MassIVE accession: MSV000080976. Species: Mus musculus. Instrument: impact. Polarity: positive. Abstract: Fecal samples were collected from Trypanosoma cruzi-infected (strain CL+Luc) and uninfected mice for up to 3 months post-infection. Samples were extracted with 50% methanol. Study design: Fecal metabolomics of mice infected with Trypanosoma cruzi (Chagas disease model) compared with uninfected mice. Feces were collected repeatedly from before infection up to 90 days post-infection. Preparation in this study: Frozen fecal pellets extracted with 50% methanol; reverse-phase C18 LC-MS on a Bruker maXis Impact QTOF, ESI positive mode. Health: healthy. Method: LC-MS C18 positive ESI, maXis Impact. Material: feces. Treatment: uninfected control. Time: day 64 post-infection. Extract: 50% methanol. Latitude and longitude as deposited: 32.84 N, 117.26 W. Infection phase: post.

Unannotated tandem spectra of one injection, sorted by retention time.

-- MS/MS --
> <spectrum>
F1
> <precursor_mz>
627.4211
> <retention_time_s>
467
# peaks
108.0897 <59>
117.0956 <100>
137.1097 <29>
175.1340 <99>
477.2630 <28>
535.3116 <28>
598.3953 <49>
598.9033 <36>
599.4152 <28>
624.0328 <34>

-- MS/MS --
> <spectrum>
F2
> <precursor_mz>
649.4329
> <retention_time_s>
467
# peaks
87.0487 <32>
117.0928 <100>
131.0725 <51>
165.0915 <33>
175.1350 <61>
335.2473 <31>
471.3863 <82>
620.4051 <37>
621.4148 <31>
647.4258 <48>

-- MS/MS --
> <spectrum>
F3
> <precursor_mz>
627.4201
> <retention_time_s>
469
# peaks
103.0429 <80>
115.0774 <43>
117.0941 <100>
175.1350 <57>
177.1136 <40>
303.1413 <42>
361.1823 <49>
419.2435 <41>
598.3973 <45>
598.8964 <58>

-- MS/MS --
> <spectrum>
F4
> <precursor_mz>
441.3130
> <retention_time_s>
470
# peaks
107.0902 <6>
121.1047 <7>
147.1190 <8>
151.0781 <100>
152.0821 <11>
165.0953 <7>
177.0926 <8>
191.1076 <30>
192.1139 <7>
205.1250 <17>

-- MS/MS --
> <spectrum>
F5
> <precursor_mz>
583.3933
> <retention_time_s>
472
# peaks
87.0483 <29>
108.0899 <32>
115.0795 <26>
117.0974 <29>
131.0763 <27>
175.1339 <37>
389.2155 <30>
554.3715 <100>
554.8710 <40>
555.3660 <26>

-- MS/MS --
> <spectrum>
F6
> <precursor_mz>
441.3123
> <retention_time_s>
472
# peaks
95.0891 <7>
149.0980 <7>
151.0784 <100>
152.0816 <8>
161.1331 <5>
163.0760 <5>
165.0929 <5>
177.0937 <8>
191.1077 <30>
205.1242 <12>

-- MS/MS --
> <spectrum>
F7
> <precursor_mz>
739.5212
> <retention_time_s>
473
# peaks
86.1001 <54>
116.0738 <51>
120.0837 <55>
233.1673 <24>
263.1407 <88>
364.2855 <19>
459.3591 <100>
460.3615 <33>
737.4831 <44>
737.9848 <36>

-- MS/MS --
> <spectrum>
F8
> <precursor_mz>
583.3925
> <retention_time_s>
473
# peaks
117.0965 <38>
145.0861 <25>
157.1050 <26>
331.1792 <32>
389.2123 <46>
447.2575 <31>
505.3037 <26>
554.3724 <100>
554.8746 <79>
555.3774 <22>

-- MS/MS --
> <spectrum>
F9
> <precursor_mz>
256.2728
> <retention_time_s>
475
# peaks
74.0655 <18>
83.0888 <18>
88.0797 <100>
95.0888 <15>
100.0787 <13>
102.0943 <92>
116.1109 <44>
144.1447 <20>
158.1567 <14>
186.1924 <13>

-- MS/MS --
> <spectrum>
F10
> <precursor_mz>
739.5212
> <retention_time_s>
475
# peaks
86.1011 <22>
116.0734 <13>
120.0841 <20>
233.1663 <9>
263.1404 <27>
364.2888 <8>
459.3599 <31>
460.3637 <8>
737.4870 <100>
737.9879 <80>

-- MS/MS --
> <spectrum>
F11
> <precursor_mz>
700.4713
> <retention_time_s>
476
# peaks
87.0488 <42>
99.0839 <27>
117.0941 <100>
157.1302 <36>
175.1363 <55>
186.1277 <26>
233.1755 <42>
313.2015 <31>
507.2924 <24>
671.9487 <23>

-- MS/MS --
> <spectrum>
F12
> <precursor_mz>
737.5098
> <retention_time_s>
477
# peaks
86.1001 <66>
116.0735 <41>
117.0948 <76>
120.0846 <42>
175.1367 <57>
177.1153 <30>
233.1682 <37>
263.1414 <100>
389.2531 <31>
459.3638 <90>

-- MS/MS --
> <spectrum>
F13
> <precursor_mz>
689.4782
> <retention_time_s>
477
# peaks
87.0486 <66>
99.0835 <63>
103.0422 <70>
117.0945 <87>
175.1371 <100>
449.2392 <56>
623.3591 <81>
681.3995 <83>
686.4246 <66>
686.9253 <81>

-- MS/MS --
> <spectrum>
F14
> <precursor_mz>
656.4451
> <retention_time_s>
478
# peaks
87.0477 <40>
99.0845 <48>
103.0429 <31>
108.0882 <41>
117.0931 <100>
157.1078 <35>
157.1228 <43>
175.1347 <83>
419.2267 <31>
627.4222 <34>

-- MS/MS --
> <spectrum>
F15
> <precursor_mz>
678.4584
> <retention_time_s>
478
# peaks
103.0427 <37>
108.0900 <50>
117.0944 <100>
157.1278 <32>
175.1375 <76>
233.1750 <27>
389.2493 <51>
463.2543 <31>
637.3788 <29>
649.4322 <33>

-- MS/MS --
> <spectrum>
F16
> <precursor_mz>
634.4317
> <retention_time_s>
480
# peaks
87.0476 <49>
99.0848 <35>
108.0890 <43>
117.0952 <100>
157.1266 <41>
175.1339 <54>
233.1774 <58>
605.4016 <61>
605.9117 <38>
631.4495 <43>

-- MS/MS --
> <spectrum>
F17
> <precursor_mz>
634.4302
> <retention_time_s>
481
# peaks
87.0468 <56>
108.0900 <42>
117.0935 <100>
175.1358 <47>
389.2478 <34>
433.2423 <35>
605.4041 <35>
605.9111 <39>
606.4095 <34>
607.3823 <35>

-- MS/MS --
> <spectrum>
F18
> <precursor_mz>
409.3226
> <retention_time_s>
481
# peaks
95.0887 <7>
107.0889 <10>
109.1052 <5>
121.1033 <8>
133.1037 <6>
147.1202 <8>
151.0785 <100>
169.0305 <5>
191.1089 <24>
205.1248 <15>

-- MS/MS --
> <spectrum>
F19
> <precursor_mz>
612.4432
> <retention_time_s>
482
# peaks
87.0489 <89>
99.0835 <72>
103.0426 <40>
108.0903 <84>
117.0944 <89>
157.1230 <52>
175.1358 <100>
233.1790 <36>
583.3922 <49>
609.3391 <37>

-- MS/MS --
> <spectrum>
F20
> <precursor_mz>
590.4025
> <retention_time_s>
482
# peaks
117.0926 <15>
131.0732 <8>
175.1375 <11>
447.2921 <9>
554.3718 <100>
554.8752 <53>
555.3798 <8>
555.8802 <10>
587.4088 <8>
588.3932 <9>

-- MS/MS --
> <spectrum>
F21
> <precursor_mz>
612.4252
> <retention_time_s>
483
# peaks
87.0474 <80>
99.0821 <39>
108.0882 <78>
117.0936 <87>
157.1240 <57>
175.1376 <50>
233.1789 <48>
583.3940 <88>
583.8998 <100>
609.3450 <92>

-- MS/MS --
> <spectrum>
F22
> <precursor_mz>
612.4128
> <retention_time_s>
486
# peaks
117.0955 <63>
140.0715 <71>
175.1368 <43>
279.2336 <43>
389.2169 <54>
389.2573 <39>
583.3947 <100>
583.8926 <59>
609.3274 <79>
610.3344 <46>

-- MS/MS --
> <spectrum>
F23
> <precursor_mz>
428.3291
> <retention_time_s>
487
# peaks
103.0583 <6>
120.0840 <100>
121.0870 <11>
123.1231 <4>
149.0636 <5>
151.0794 <5>
165.0943 <13>
166.0893 <36>
167.0933 <8>

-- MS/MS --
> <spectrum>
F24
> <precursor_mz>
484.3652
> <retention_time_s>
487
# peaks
187.0802 <4>
321.2287 <4>
321.2798 <100>
322.2797 <23>
323.2770 <8>
481.2564 <5>
481.3671 <39>
482.3016 <6>
482.3685 <21>

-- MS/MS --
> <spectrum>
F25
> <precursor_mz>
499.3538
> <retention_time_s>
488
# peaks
177.0928 <16>
332.0957 <12>
441.2147 <19>
481.3343 <36>
482.3358 <15>
483.3529 <13>
497.2801 <72>
497.3617 <100>

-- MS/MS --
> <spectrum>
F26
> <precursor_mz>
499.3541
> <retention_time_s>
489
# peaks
372.2180 <15>
441.2167 <20>
496.3653 <11>
497.2779 <100>
497.3555 <51>

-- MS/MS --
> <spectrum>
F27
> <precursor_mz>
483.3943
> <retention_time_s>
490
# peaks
140.0780 <3>
321.2783 <13>
331.2697 <3>
395.2963 <4>
399.3251 <11>
465.3865 <3>
480.3145 <9>
481.2585 <7>
481.3666 <100>

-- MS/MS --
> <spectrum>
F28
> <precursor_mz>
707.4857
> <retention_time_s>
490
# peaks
87.0485 <66>
103.0411 <44>
108.0881 <83>
115.0762 <49>
117.0954 <100>
175.1339 <90>
186.1279 <49>
233.1747 <71>
389.2565 <45>
447.2953 <50>

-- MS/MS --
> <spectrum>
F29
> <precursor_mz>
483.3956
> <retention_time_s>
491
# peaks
321.2779 <60>
322.2881 <10>
399.3252 <8>
453.3681 <18>
466.3904 <5>
480.3251 <5>
481.3664 <100>

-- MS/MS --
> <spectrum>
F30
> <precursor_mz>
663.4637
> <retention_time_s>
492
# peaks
87.0477 <37>
99.0848 <76>
108.0896 <61>
117.0940 <66>
137.1105 <39>
157.1242 <72>
175.1371 <81>
233.1743 <56>
661.3670 <42>
661.4650 <100>

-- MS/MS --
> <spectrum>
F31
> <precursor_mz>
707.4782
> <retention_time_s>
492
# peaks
103.0448 <36>
115.0789 <53>
117.0950 <100>
131.0758 <32>
133.0894 <45>
175.1357 <78>
331.2120 <35>
704.4604 <46>
705.3871 <58>
705.4434 <42>

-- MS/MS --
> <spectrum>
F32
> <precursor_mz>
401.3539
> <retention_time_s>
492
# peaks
95.0893 <9>
97.0684 <65>
107.0891 <8>
109.0681 <100>
123.0835 <17>
135.1198 <10>
147.1198 <10>
177.1300 <9>
299.2385 <16>
383.3326 <27>

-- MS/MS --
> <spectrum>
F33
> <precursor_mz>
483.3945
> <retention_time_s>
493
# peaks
187.0391 <19>
321.2781 <19>
453.3712 <16>
454.3773 <7>
481.3643 <100>

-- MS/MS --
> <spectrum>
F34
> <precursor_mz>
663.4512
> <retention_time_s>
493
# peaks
87.0465 <38>
103.0406 <43>
115.0795 <49>
117.0943 <100>
175.1353 <79>
233.1790 <37>
375.1981 <47>
433.2406 <37>
634.4272 <64>
661.4568 <65>

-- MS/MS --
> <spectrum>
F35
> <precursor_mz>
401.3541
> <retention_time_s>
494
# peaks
97.0685 <65>
109.0680 <100>
110.0717 <9>
121.1042 <8>
123.0838 <17>
133.1042 <8>
147.1199 <8>
149.1357 <9>
299.2385 <13>
383.3320 <23>

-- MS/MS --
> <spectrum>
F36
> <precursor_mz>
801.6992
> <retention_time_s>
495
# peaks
97.0689 <4>
109.0681 <3>
299.2375 <3>
383.3321 <12>
384.3331 <3>
401.3428 <100>
402.3461 <31>
403.3459 <3>

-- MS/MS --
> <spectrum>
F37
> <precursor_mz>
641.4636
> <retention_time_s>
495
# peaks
87.0488 <79>
99.0820 <64>
108.0879 <100>
117.0947 <73>
157.1252 <67>
175.1357 <81>
233.1770 <82>
313.2030 <48>
612.4174 <66>
612.9144 <51>

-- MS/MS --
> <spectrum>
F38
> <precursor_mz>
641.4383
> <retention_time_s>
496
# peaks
99.0841 <66>
103.0415 <36>
108.0885 <71>
117.0944 <100>
157.1217 <49>
175.1357 <96>
233.1783 <45>
447.2530 <70>
612.4146 <64>
612.9152 <62>

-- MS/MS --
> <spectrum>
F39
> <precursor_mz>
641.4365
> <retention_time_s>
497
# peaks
115.0796 <28>
117.0937 <77>
175.1365 <29>
313.1999 <33>
389.2150 <60>
447.2575 <34>
563.3428 <32>
612.4121 <100>
612.9202 <78>
613.4105 <29>

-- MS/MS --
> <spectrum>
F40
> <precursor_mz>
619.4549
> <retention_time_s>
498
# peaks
87.0486 <33>
99.0843 <24>
117.0942 <33>
157.1271 <50>
393.9718 <24>
475.9903 <25>
477.9925 <29>
540.0062 <100>
558.0149 <32>
583.3972 <24>

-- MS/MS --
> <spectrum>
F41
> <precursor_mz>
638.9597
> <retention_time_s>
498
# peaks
117.0573 <43>
117.0963 <92>
175.1366 <54>
389.2170 <67>
389.2519 <39>
447.2567 <58>
612.4201 <94>
612.9174 <100>
613.4153 <41>
635.4316 <90>

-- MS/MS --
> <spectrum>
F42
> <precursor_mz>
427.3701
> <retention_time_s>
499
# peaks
135.0839 <6>
137.0974 <8>
149.0993 <14>
163.1160 <11>
165.0932 <100>
166.0962 <17>
177.0936 <18>
191.1087 <14>
205.1244 <22>
219.1451 <6>

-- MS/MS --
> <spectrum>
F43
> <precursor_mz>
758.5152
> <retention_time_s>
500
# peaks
87.0478 <34>
117.0939 <77>
137.1100 <35>
157.1057 <33>
157.1263 <58>
175.1381 <100>
233.1769 <55>
389.2521 <41>
447.2886 <33>
505.3307 <32>

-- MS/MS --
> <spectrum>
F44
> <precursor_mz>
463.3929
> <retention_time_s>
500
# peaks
149.0985 <12>
165.0936 <100>
166.0979 <9>
177.0933 <15>
191.1087 <10>
203.1101 <11>
205.1246 <16>
231.1375 <7>
427.3601 <27>
428.3605 <9>

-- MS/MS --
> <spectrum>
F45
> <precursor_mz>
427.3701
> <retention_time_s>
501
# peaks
149.0999 <17>
163.1142 <7>
165.0936 <100>
166.0988 <8>
175.1141 <6>
177.0925 <22>
177.1328 <8>
189.1289 <7>
191.1083 <9>
205.1251 <17>

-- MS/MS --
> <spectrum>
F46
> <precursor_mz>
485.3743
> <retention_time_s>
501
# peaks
483.3840 <100>

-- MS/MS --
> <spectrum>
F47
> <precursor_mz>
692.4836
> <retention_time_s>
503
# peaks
87.0489 <80>
99.0845 <31>
103.0428 <44>
108.0894 <65>
115.0782 <34>
117.0949 <100>
137.1093 <36>
157.1256 <66>
175.1343 <64>
233.1766 <40>

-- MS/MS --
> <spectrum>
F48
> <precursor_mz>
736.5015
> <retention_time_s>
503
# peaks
99.0824 <31>
108.0895 <42>
115.0786 <35>
117.0952 <89>
131.0731 <36>
157.1071 <40>
175.1364 <100>
233.1767 <32>
331.2093 <39>
707.4720 <29>

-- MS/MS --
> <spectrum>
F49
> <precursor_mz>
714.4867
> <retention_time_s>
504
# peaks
108.0894 <51>
115.0785 <44>
117.0952 <100>
157.1048 <31>
175.1354 <82>
303.1446 <33>
306.2835 <37>
447.2973 <30>
651.3915 <27>
685.4620 <42>

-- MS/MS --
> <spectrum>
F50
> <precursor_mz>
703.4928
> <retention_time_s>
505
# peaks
103.0430 <50>
115.0794 <47>
117.0934 <100>
175.1346 <70>
361.1837 <49>
419.2304 <60>
477.2717 <80>
535.3126 <54>
651.3969 <52>
700.4388 <92>

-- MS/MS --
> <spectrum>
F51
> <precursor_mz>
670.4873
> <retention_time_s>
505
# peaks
87.0488 <64>
99.0842 <49>
103.0419 <35>
108.0889 <95>
115.0792 <47>
117.0934 <100>
137.1093 <43>
157.1264 <80>
175.1361 <97>
233.1769 <54>

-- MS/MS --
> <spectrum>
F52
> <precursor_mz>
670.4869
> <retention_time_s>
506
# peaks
87.0472 <39>
99.0835 <52>
103.0434 <32>
108.0895 <95>
117.0942 <100>
133.0853 <29>
137.1091 <36>
157.1272 <55>
175.1362 <67>
233.1745 <55>

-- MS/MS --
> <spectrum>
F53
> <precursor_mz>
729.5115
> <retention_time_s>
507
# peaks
87.0462 <30>
99.0839 <20>
108.0899 <21>
117.0939 <53>
131.0744 <40>
157.1221 <43>
175.1358 <65>
186.1237 <22>
233.1745 <34>
306.2818 <100>

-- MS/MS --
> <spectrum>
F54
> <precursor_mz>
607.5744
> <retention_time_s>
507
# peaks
135.1199 <11>
149.1348 <13>
179.1823 <11>
189.1669 <12>
203.1819 <16>
205.1978 <13>
257.2296 <11>
285.2589 <13>
369.3528 <100>
370.3566 <31>

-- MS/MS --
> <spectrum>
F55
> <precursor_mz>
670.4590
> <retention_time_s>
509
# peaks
117.0947 <88>
175.1358 <51>
233.1777 <36>
313.1996 <33>
389.2239 <25>
447.2566 <42>
563.3457 <27>
621.3852 <34>
641.4378 <100>
641.9426 <58>

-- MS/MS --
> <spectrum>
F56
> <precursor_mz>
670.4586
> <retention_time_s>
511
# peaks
117.0931 <89>
175.1355 <77>
389.2166 <57>
447.2607 <69>
447.2906 <57>
505.3003 <50>
610.0752 <69>
610.4107 <66>
641.4303 <100>
641.9374 <88>

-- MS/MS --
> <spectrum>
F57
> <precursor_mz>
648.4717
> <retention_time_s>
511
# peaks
87.0473 <85>
99.0848 <67>
108.0890 <49>
115.0780 <40>
117.0939 <100>
133.0903 <50>
157.1244 <81>
175.1362 <67>
233.1768 <36>
645.4586 <47>

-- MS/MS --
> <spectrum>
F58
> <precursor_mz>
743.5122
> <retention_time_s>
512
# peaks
87.0487 <35>
99.0844 <30>
108.0894 <49>
115.0794 <39>
117.0945 <100>
157.1239 <40>
175.1347 <44>
186.1254 <27>
233.1753 <32>
709.4451 <32>

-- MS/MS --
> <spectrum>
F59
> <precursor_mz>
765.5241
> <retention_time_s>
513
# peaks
99.0839 <45>
108.0894 <42>
117.0946 <100>
157.1070 <50>
157.1259 <42>
175.1367 <97>
233.1758 <46>
389.2490 <56>
505.3410 <43>
695.4222 <42>

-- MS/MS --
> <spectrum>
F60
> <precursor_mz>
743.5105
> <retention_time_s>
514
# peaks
87.0490 <39>
99.0836 <44>
103.0420 <29>
108.0893 <38>
117.0946 <86>
157.1253 <41>
175.1350 <100>
186.1290 <42>
233.1751 <36>
389.2545 <31>

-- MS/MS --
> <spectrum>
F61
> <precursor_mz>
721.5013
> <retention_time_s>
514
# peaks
87.0485 <34>
99.0828 <31>
108.0901 <63>
115.0797 <28>
117.0947 <79>
137.1111 <31>
157.1267 <44>
175.1367 <100>
233.1775 <44>
447.2953 <28>

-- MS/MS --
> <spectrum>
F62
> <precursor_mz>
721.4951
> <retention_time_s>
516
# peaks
103.0426 <35>
117.0942 <100>
157.1073 <38>
157.1259 <42>
175.1349 <88>
186.1282 <35>
375.2036 <30>
433.2449 <37>
491.2871 <35>
665.4133 <29>

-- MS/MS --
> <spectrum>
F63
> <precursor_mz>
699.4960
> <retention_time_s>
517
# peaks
87.0476 <66>
99.0854 <67>
108.0888 <74>
115.0781 <51>
117.0939 <97>
157.1260 <100>
175.1354 <100>
233.1780 <64>
639.7614 <40>
670.4609 <53>

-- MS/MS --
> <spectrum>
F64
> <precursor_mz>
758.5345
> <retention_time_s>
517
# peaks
87.0486 <33>
99.0845 <49>
108.0888 <51>
115.0787 <34>
117.0947 <81>
131.0746 <47>
157.1280 <56>
175.1356 <100>
233.1782 <38>
331.2109 <34>

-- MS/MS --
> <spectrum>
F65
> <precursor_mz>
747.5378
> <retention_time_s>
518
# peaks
117.0936 <27>
175.1343 <13>
391.2303 <14>
743.4764 <16>
743.9893 <100>
744.4844 <54>
744.8416 <26>
744.9918 <38>
745.1793 <23>
745.5173 <17>

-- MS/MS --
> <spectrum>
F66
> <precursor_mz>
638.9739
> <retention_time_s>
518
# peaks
117.0944 <17>
175.1355 <14>
389.2525 <22>
461.2708 <21>
563.3725 <14>
621.4208 <14>
635.4147 <72>
635.7483 <100>
636.0811 <66>
636.4156 <61>

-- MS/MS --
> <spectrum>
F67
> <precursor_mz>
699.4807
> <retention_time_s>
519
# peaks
87.0469 <63>
99.0841 <63>
117.0940 <100>
175.1368 <57>
186.1266 <65>
233.1789 <83>
447.2909 <61>
670.4582 <63>
670.9561 <55>
697.4261 <56>

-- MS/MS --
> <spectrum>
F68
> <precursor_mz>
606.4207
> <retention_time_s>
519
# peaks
117.0947 <100>
133.0915 <68>
175.1377 <67>
233.1785 <36>
313.1999 <37>
389.2515 <89>
447.2976 <39>
481.2616 <34>
553.3221 <36>
604.3967 <38>

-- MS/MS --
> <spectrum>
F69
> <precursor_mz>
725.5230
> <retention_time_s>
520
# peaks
115.0786 <13>
117.0943 <18>
175.1367 <12>
463.2872 <12>
521.3307 <11>
695.4566 <12>
721.4777 <11>
721.9763 <100>
722.4782 <70>
722.9782 <30>

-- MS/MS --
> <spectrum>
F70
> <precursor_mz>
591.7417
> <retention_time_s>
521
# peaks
99.0843 <75>
117.0946 <71>
133.0910 <68>
175.1362 <77>
331.2082 <56>
389.2539 <100>
393.2063 <52>
495.2759 <54>
563.3731 <56>
589.3807 <70>

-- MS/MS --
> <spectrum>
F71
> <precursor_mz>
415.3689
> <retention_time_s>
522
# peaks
123.0833 <4>
151.0784 <100>
152.0813 <11>
177.0950 <9>
191.1079 <19>
205.1245 <5>

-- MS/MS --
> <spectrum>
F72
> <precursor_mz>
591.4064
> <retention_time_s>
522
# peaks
87.0491 <97>
89.0654 <94>
117.0945 <97>
175.1357 <78>
177.1180 <69>
389.2513 <100>
393.2119 <90>
447.2966 <86>
448.2999 <69>
588.8659 <69>

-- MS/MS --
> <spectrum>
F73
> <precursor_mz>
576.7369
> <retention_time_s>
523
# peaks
99.0843 <91>
117.0929 <100>
157.1239 <56>
175.1362 <65>
331.2063 <67>
371.2373 <53>
389.2494 <82>
393.2121 <89>
505.3291 <99>
567.3387 <60>

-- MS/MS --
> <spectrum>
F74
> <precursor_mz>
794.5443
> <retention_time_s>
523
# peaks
108.0892 <55>
115.0784 <47>
117.0943 <100>
157.1251 <41>
175.1360 <90>
233.1793 <66>
753.4612 <40>
791.5085 <62>
791.8461 <75>
792.1790 <59>

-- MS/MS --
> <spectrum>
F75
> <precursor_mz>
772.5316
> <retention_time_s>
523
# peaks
87.0477 <25>
99.0841 <27>
108.0897 <35>
115.0791 <36>
117.0940 <100>
137.1096 <33>
157.1259 <52>
175.1346 <51>
233.1751 <35>
389.2507 <37>

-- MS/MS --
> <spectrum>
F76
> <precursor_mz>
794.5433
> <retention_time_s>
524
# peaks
115.0796 <51>
117.0952 <100>
157.1251 <64>
175.1355 <89>
233.1741 <58>
389.2530 <37>
463.2499 <38>
791.5082 <46>
791.8461 <46>
792.1801 <38>

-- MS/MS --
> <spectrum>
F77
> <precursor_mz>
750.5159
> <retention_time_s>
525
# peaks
103.0425 <20>
108.0893 <25>
115.0787 <18>
117.0947 <43>
157.1246 <19>
175.1345 <26>
747.4856 <87>
747.8177 <100>
748.1561 <78>
748.4851 <34>

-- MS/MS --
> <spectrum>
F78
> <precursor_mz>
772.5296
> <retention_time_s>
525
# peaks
87.0470 <42>
99.0839 <36>
117.0939 <95>
175.1358 <100>
233.1762 <59>
361.1829 <29>
389.2510 <37>
651.3916 <32>
709.4320 <31>
767.4792 <37>

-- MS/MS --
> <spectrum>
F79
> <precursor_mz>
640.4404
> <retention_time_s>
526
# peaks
87.0477 <54>
99.0826 <61>
117.0922 <95>
175.1360 <100>
389.2529 <62>
447.2888 <53>
505.3388 <55>
637.4061 <92>
637.7353 <44>
638.3961 <54>

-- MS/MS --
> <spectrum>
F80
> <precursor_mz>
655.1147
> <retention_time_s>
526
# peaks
117.0946 <100>
133.0879 <41>
144.0802 <32>
175.1369 <34>
389.2530 <54>
447.2953 <67>
448.2996 <28>
505.3391 <50>
621.4178 <34>
651.4187 <26>

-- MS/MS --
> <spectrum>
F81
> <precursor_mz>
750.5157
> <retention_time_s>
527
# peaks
108.0890 <13>
117.0948 <22>
157.1250 <17>
175.1364 <20>
389.2502 <11>
747.4871 <82>
747.8202 <100>
748.1559 <75>
748.4895 <28>
748.8239 <11>

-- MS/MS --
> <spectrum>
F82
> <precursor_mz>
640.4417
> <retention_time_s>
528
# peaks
89.0637 <39>
117.0946 <100>
133.0888 <43>
157.1260 <58>
175.1354 <51>
389.2532 <57>
447.2921 <61>
525.2819 <33>
563.3836 <44>
581.3863 <36>

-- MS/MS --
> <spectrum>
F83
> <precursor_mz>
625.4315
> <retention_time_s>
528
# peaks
87.0482 <4>
117.0939 <7>
175.1378 <7>
389.2516 <5>
447.2927 <4>
477.9922 <5>
540.0068 <12>
558.0163 <5>
622.0283 <100>
623.0341 <19>

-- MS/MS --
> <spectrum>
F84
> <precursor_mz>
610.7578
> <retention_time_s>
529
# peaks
89.0628 <60>
117.0943 <95>
133.0876 <100>
175.1332 <76>
177.1150 <38>
233.1804 <49>
437.2403 <59>
505.3328 <51>
608.0414 <54>
608.3802 <52>

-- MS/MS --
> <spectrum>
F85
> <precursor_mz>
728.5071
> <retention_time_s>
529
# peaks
99.0847 <35>
108.0892 <45>
115.0794 <40>
117.0946 <100>
137.1115 <36>
175.1357 <66>
233.1803 <38>
447.2922 <34>
699.4755 <64>
699.9831 <36>

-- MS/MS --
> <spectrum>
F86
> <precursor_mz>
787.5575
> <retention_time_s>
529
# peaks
115.0796 <73>
117.0950 <100>
157.1111 <26>
175.1360 <60>
233.1778 <39>
389.2540 <39>
447.2862 <26>
563.3693 <25>
732.8077 <27>
733.1458 <38>

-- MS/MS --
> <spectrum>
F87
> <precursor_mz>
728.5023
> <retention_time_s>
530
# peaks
108.0879 <46>
115.0783 <64>
117.0933 <100>
175.1366 <72>
233.1778 <45>
389.2525 <43>
447.2543 <43>
447.2949 <58>
505.2971 <45>
699.4730 <56>

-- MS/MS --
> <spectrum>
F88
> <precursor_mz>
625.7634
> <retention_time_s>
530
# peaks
117.0945 <34>
133.0893 <18>
313.2014 <19>
389.2499 <19>
505.3363 <16>
563.3753 <18>
571.0573 <18>
622.0283 <100>
623.0306 <88>
624.0382 <35>

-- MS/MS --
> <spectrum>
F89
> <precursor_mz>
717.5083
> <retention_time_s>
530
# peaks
117.0575 <73>
117.0948 <100>
157.1268 <41>
175.1361 <57>
389.2180 <62>
447.2579 <88>
505.3010 <58>
563.3384 <66>
621.3850 <62>
679.4224 <60>

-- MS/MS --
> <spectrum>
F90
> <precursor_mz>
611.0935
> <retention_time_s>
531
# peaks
89.0637 <39>
117.0938 <64>
133.0888 <76>
175.1353 <65>
389.2474 <50>
437.2387 <67>
495.2801 <34>
505.3341 <42>
553.3173 <40>
609.3416 <100>

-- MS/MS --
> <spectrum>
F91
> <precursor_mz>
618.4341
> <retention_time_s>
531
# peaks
117.0938 <44>
175.1373 <28>
389.2492 <34>
447.2921 <44>
505.3414 <28>
540.0085 <64>
563.3777 <27>
615.3929 <77>
615.7262 <100>
616.0647 <30>

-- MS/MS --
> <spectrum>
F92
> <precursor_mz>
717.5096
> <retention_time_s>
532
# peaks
117.0576 <95>
117.0945 <92>
175.0998 <54>
175.1362 <100>
389.2159 <68>
447.2563 <54>
505.2975 <83>
563.3416 <68>
621.3792 <75>
679.4233 <72>

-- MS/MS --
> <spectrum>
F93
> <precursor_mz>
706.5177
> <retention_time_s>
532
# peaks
108.0901 <8>
117.0948 <14>
175.1344 <9>
649.1102 <5>
649.7612 <5>
703.4591 <91>
703.7946 <100>
704.1292 <76>
704.4628 <34>
704.7985 <13>

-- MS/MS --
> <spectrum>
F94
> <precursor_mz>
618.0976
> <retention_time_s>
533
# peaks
99.0844 <43>
117.0940 <55>
389.2543 <58>
447.2951 <63>
540.0032 <79>
596.0569 <42>
596.3914 <39>
615.3961 <94>
615.7294 <100>
616.0643 <44>

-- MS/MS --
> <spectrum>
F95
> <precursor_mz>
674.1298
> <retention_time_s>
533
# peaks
87.0492 <12>
117.0937 <14>
133.0883 <11>
177.1147 <11>
614.7496 <10>
670.4564 <57>
670.9636 <100>
671.4661 <53>
671.9622 <15>
672.4190 <12>

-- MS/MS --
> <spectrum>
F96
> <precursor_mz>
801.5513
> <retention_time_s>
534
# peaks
87.0477 <44>
99.0838 <42>
108.0893 <65>
115.0785 <31>
117.0938 <100>
157.1247 <72>
175.1354 <65>
186.1279 <31>
233.1778 <32>
389.2537 <40>

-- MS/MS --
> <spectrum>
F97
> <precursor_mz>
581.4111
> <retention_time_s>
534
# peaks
87.0486 <47>
115.0767 <46>
117.0949 <100>
175.1352 <100>
313.2025 <47>
349.1851 <60>
389.2548 <53>
407.2295 <61>
447.2905 <52>
505.3382 <44>

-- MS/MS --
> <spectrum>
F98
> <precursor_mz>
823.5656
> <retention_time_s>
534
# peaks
87.0490 <48>
117.0945 <100>
157.1235 <58>
175.1349 <84>
186.1267 <49>
233.1765 <48>
447.2945 <44>
766.8356 <61>
767.1662 <79>
767.5007 <39>

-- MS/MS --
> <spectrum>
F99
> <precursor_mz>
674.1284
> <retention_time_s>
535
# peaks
89.0639 <11>
117.0946 <15>
133.0881 <10>
175.1373 <10>
177.1142 <13>
449.2765 <9>
670.4579 <45>
670.9597 <100>
671.4636 <38>
671.9699 <16>

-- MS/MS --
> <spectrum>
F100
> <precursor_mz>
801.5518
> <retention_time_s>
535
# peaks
87.0478 <37>
103.0420 <38>
108.0893 <42>
115.0786 <32>
117.0950 <100>
157.1261 <56>
175.1356 <80>
233.1766 <35>
389.2542 <35>
447.2965 <32>
